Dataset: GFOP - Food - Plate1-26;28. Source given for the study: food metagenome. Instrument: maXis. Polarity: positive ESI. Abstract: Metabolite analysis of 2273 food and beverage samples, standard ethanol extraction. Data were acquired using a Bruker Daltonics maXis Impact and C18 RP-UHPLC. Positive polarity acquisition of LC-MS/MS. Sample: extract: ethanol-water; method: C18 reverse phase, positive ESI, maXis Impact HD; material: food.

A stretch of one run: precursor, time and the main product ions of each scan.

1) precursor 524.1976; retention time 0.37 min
119.0491 50
123.0444 113
136.0754 780
137.0776 65
147.0437 94
165.0542 894
166.0572 95
182.0808 999
183.0851 125

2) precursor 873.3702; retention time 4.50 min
174.0570 31
430.1665 126
430.6658 43
433.1746 237
434.1763 71
463.1848 999
464.1894 283

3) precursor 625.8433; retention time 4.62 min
393.9726 37
477.9897 41
478.9934 37
540.0063 74
541.0109 58
622.0296 458
623.0322 999
624.0339 159

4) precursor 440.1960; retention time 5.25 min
117.0332 47
145.0270 460
146.0305 47
149.0591 100
177.0547 999
178.0569 104
308.0674 143
325.1036 43
351.0862 108
422.1557 45

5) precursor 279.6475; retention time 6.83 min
104.1080 412
112.9898 370
124.9981 354
154.9433 275
162.9503 129
172.9516 130
184.0732 999
198.9676 157
216.9790 191
228.9761 142

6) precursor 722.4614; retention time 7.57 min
133.0838 144
184.0721 999
185.0711 59
222.0937 56
247.2055 125
291.2366 144
292.2375 72
673.4326 48
688.4590 88

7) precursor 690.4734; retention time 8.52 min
184.0729 999
185.0737 116
186.0798 36
690.4764 176

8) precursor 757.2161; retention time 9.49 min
115.0756 151
117.0938 113
175.1330 118
184.0744 999
185.0765 67
233.1758 90
447.2922 82
525.3567 72
754.7590 146
755.0049 84

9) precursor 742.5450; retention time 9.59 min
117.0904 100
175.1279 65
306.2809 137
308.2955 55
599.4996 77
601.4529 94
601.5239 999
602.5273 419
603.5294 113
739.5074 85

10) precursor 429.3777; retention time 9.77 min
109.1024 489
149.0962 96
163.1133 150
164.0848 129
165.0914 999
166.0948 136
177.0917 153
191.1062 100
205.1204 141
429.3779 133

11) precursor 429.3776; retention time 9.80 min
109.0992 94
135.0797 77
149.0986 77
164.0846 135
165.0923 999
166.0946 84
177.0923 163
191.1097 171
205.1234 230
429.3749 142

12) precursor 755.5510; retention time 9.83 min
117.0916 111
175.1337 98
184.0746 999
185.0778 63
438.2936 75
447.2959 52
467.3091 45
496.3354 64
505.3376 46
621.4221 42

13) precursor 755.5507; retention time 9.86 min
117.0908 151
157.1244 73
175.1338 124
184.0742 999
185.0770 75
233.1783 80
389.2523 76
409.2751 70
447.2984 63
505.3376 63

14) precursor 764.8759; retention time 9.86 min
108.0858 236
115.0757 254
117.0898 240
175.1343 230
233.1779 171
380.2476 164
438.2898 225
525.3536 179
737.5088 174
764.8646 999

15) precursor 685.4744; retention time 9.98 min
117.0926 246
262.2545 446
263.2391 190
280.2656 730
298.2769 436
646.6215 224
664.6292 999
665.6323 509
682.6388 203
683.6503 147

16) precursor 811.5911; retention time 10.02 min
99.0814 33
108.0856 65
115.0756 37
117.0921 114
157.1243 42
175.1335 58
184.0747 999
185.0780 56
233.1759 66

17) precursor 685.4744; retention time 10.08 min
117.0927 210
262.2549 611
263.2559 197
280.2658 724
298.2770 352
646.6175 187
664.6287 999
665.6335 478
682.6411 170
685.4662 436

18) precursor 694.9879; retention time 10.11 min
175.1363 287
233.1715 171
263.2404 215
380.7567 185
438.2927 237
467.3248 179
496.3336 167
554.3676 208
599.5074 999
600.5091 306

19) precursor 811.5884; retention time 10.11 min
108.0851 50
115.0760 48
117.0922 85
137.1077 33
157.1206 46
175.1360 89
184.0746 999
185.0772 43
233.1763 90
505.3452 37

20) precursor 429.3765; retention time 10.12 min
149.0977 88
163.1119 91
164.0831 133
165.0922 999
166.0962 114
177.0923 158
191.1094 136
205.1233 127
219.1373 63
429.3794 105

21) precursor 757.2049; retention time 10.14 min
117.0910 707
175.1341 606
184.0746 999
409.2715 494
438.2903 621
447.2986 533
467.3140 500
505.3389 490
525.3554 437
563.3782 536

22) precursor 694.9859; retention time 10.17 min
117.0916 415
133.0885 175
175.1326 262
190.9033 172
337.2731 198
389.2555 186
438.2918 166
467.3154 213
599.5095 999
600.5142 245

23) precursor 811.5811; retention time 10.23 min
99.0823 47
108.0859 54
115.0766 71
117.0920 205
157.1233 72
166.1286 52
175.1356 127
184.0744 999
185.0777 49
233.1768 96

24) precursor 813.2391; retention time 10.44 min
117.0927 190
157.1239 86
175.1343 110
184.0752 727
233.1747 82
438.2960 73
453.2997 74
482.3177 87
769.2762 75
813.2305 999

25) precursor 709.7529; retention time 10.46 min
89.0591 431
108.0890 656
115.0782 444
117.0910 999
133.0861 374
157.1242 467
175.1328 983
233.1775 457
389.2495 372
707.2349 607

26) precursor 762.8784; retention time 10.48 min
117.0909 908
175.1345 999
447.2997 479
467.3107 559
467.8148 473
496.3343 559
525.3545 676
721.4886 551
721.7363 962
721.9911 881

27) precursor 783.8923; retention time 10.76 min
108.0866 712
115.0767 387
117.0910 999
157.1237 351
175.1343 827
184.0742 768
233.1763 593
467.3105 393
780.2754 447
780.5224 537

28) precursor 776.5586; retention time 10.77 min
117.0912 999
175.1336 604
233.1768 478
380.2498 380
409.2682 463
438.2894 587
447.2961 452
467.3136 424
496.3356 452
525.3553 389

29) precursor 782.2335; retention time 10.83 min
108.0866 649
117.0922 999
175.1339 933
184.0752 676
447.2973 614
467.3122 859
496.3339 744
737.5081 628
780.2743 718
780.5257 647

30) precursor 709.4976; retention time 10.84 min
115.0763 396
117.0903 999
133.0869 721
175.1340 936
233.1781 523
438.2888 527
467.3106 488
496.3285 409
554.3723 449
679.4589 425
